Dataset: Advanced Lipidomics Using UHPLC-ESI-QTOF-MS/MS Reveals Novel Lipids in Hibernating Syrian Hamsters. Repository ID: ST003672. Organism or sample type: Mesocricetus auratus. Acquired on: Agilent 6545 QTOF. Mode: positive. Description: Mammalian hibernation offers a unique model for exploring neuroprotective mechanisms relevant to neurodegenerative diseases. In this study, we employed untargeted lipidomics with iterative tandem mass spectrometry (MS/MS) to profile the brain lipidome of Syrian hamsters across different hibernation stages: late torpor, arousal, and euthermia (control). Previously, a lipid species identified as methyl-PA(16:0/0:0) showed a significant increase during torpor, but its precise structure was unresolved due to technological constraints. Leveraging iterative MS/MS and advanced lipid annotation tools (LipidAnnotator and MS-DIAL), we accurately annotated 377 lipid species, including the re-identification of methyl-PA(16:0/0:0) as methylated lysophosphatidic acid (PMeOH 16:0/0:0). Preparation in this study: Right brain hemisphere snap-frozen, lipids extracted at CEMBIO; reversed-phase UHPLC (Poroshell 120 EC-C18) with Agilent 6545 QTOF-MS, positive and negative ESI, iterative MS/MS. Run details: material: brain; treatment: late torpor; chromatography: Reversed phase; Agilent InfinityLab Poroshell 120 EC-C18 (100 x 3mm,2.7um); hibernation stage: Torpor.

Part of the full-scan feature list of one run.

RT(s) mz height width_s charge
369 485.436 4.8e2 23 -
369 138.055 4.7e2 15 -
369 140.002 4.5e2 9 -
370 929.512 2.0e3 7 1
370 1117.461 6.2e2 7 -
371 557.449 1.6e3 39 1
371 902.574 1.2e3 7 1
371 704.523 6.6e2 13 -
371 649.519 6.1e2 7 -
371 101.060 4.8e2 116 -
372 605.455 3.1e3 23 1
372 1181.750 8.3e2 7 1
372 569.384 7.4e2 23 -
372 521.336 5.0e2 53 -
372 774.449 5.0e2 5 -
372 437.353 4.8e2 13 -
373 900.892 1.4e3 7 2
373 1590.845 1.1e3 7 1
373 889.901 1.0e3 7 2
373 131.162 9.1e2 34 -
373 366.140 7.7e2 7 -
373 995.366 5.7e2 5 -
373 877.895 4.8e2 5 -
374 831.274 3.2e3 6 1
374 790.247 2.9e3 6 1
374 553.389 1.0e3 26 -
374 806.919 7.6e2 7 2
374 921.885 5.7e2 6 2
374 371.228 5.2e2 33 -
374 334.222 4.8e2 61 -
374 378.330 4.5e2 27 -
374 457.411 4.4e2 15 -
375 599.503 3.0e3 6 -
375 788.542 1.1e3 6 1
375 575.502 1.0e3 11 -
375 771.516 9.7e2 7 -
375 830.493 9.5e2 18 1
375 815.482 5.6e2 6 -
375 466.369 5.2e2 63 -
375 238.144 4.4e2 13 -
376 808.512 3.2e3 15 1
376 564.429 1.9e3 29 -
376 884.543 1.3e3 15 -
376 793.498 1.1e3 6 -
376 157.140 5.3e2 25 -
376 852.476 5.0e2 14 1
377 367.269 7.0e2 93 -
377 385.300 5.3e2 8 -
378 287.207 1.1e3 19 -
378 484.383 4.7e2 76 -
378 465.331 4.6e2 47 -
379 804.553 1.7e3 13 1
379 880.487 6.9e2 5 -
380 858.505 1.1e3 6 1
380 976.497 4.8e2 6 2
381 414.372 5.8e2 65 -
381 214.982 5.1e2 87 -
382 834.527 3.0e3 19 -
382 392.353 5.8e2 12 -
382 700.554 5.3e2 38 -
383 766.580 3.1e3 7 1
383 819.514 7.5e2 6 -
383 814.558 7.0e2 6 1
383 797.531 6.9e2 6 -
383 876.550 4.8e2 5 -
383 170.118 4.6e2 23 -
384 868.519 1.9e3 6 1
384 565.433 8.5e2 26 -
384 856.508 8.2e2 21 1
384 950.521 5.8e2 6 -
384 263.082 5.7e2 18 -
384 878.490 5.3e2 23 1
385 835.530 1.5e3 17 -
385 977.473 1.0e3 14 2
385 933.509 5.8e2 7 2
385 659.516 5.7e2 62 -
385 228.195 5.5e2 36 -
386 966.984 1.2e3 14 -
386 699.551 7.7e2 25 -
386 944.499 6.7e2 10 2
386 151.121 4.4e2 19 -
386 626.570 4.4e2 23 -
387 721.585 1.7e3 7 1
387 300.289 6.3e2 40 -
387 341.290 5.1e2 18 -
387 126.127 4.6e2 50 -
388 762.507 1.5e3 7 1
388 495.569 1.2e3 22 -
388 358.367 5.0e2 25 -
388 264.964 4.8e2 66 -
388 760.201 4.6e2 6 -
389 414.431 5.4e2 20 -
389 329.159 4.5e2 16 -
390 784.510 1.7e3 19 1
390 601.518 5.5e2 12 -
390 138.091 4.9e2 119 -
390 402.233 4.6e2 58 -
390 236.970 4.4e2 52 -
390 371.227 4.4e2 15 -
391 494.566 2.7e3 22 -
391 806.492 5.2e2 21 -
392 966.482 1.1e3 14 1
392 1071.448 4.9e2 11 -
392 457.408 4.9e2 14 -
393 657.235 3.3e3 7 1
393 780.553 2.3e3 8 1
393 955.491 1.5e3 12 2
393 730.538 1.1e3 19 1
393 1231.763 8.7e2 7 1
393 152.144 8.1e2 6 -
393 1209.782 8.1e2 8 1
393 978.475 7.1e2 12 -
393 988.966 5.2e2 10 -
395 811.530 8.6e2 25 -
396 613.517 9.4e2 8 1
396 603.509 5.7e2 38 -
396 760.511 4.4e2 15 -
397 698.500 1.0e3 6 1
398 852.525 2.6e3 7 1
398 808.561 2.3e3 8 1
398 770.612 5.0e2 10 -
398 832.507 4.8e2 34 -
399 710.593 2.2e3 6 1
399 810.526 1.5e3 21 -
399 934.527 8.0e2 7 1
399 133.086 6.7e2 90 -
399 251.185 6.2e2 111 -
400 804.554 9.1e2 9 1
400 123.091 5.8e2 26 -
401 241.039 7.4e2 46 -
401 181.169 4.6e2 29 -
401 137.107 4.5e2 32 -
401 723.512 4.4e2 31 -
402 325.228 7.4e2 154 -
402 273.185 6.5e2 312 -
402 311.184 4.6e2 15 -
403 738.506 2.6e3 7 -
403 760.494 6.2e2 7 -
405 838.538 5.1e2 7 -
405 728.523 4.8e2 7 -
406 400.292 8.2e2 30 -
406 240.153 6.7e2 99 -
407 321.227 5.0e2 48 -
407 484.411 4.7e2 40 -
408 788.522 2.1e3 7 1
408 385.300 4.8e2 28 -
409 551.503 1.4e3 8 1
410 833.513 6.5e2 6 -
410 178.132 5.8e2 7 -
410 718.537 5.0e2 11 -
410 457.410 4.5e2 19 -
411 157.140 7.5e2 32 -
411 211.143 6.6e2 21 -
411 214.982 4.8e2 41 -
411 746.612 4.6e2 7 -
412 762.507 1.0e3 7 1
413 806.569 2.4e3 9 1
413 465.389 6.3e2 13 -
413 696.625 4.7e2 19 -
413 438.344 4.6e2 10 -
414 120.983 4.9e2 31 -
415 105.029 1.5e3 216 -
415 880.586 4.8e2 5 -
416 520.494 5.1e2 20 -
417 268.998 8.8e2 107 -
417 498.400 6.0e2 36 -
417 371.228 5.9e2 35 -
418 222.148 4.9e2 28 -
418 270.316 4.8e2 11 -
418 186.912 4.6e2 46 -
418 227.024 4.4e2 85 -
419 768.552 5.0e2 7 -
419 837.546 4.9e2 17 -
420 859.530 1.3e3 10 1
420 881.513 8.9e2 10 1
420 342.265 5.3e2 35 -
420 454.372 5.2e2 11 -
420 226.989 4.8e2 75 -
421 651.535 1.8e3 7 1
421 911.564 8.4e2 7 1
421 933.546 7.9e2 7 1
421 955.528 5.6e2 6 -
421 498.467 5.3e2 9 -
421 928.590 4.4e2 4 -
422 165.965 5.4e2 19 -
423 252.159 6.0e2 58 -
423 131.006 5.3e2 54 -
424 764.522 1.0e3 9 1
424 389.259 6.8e2 285 -
425 558.471 7.3e2 5 -
425 333.299 4.4e2 87 -
426 528.434 4.7e2 6 -
426 154.141 4.7e2 84 -
426 392.352 4.7e2 7 -
426 284.179 4.4e2 19 -
427 730.619 1.5e3 7 1
427 551.503 1.2e3 8 1
427 122.054 6.2e2 118 -
427 586.448 4.6e2 8 -
428 568.541 2.6e3 10 1
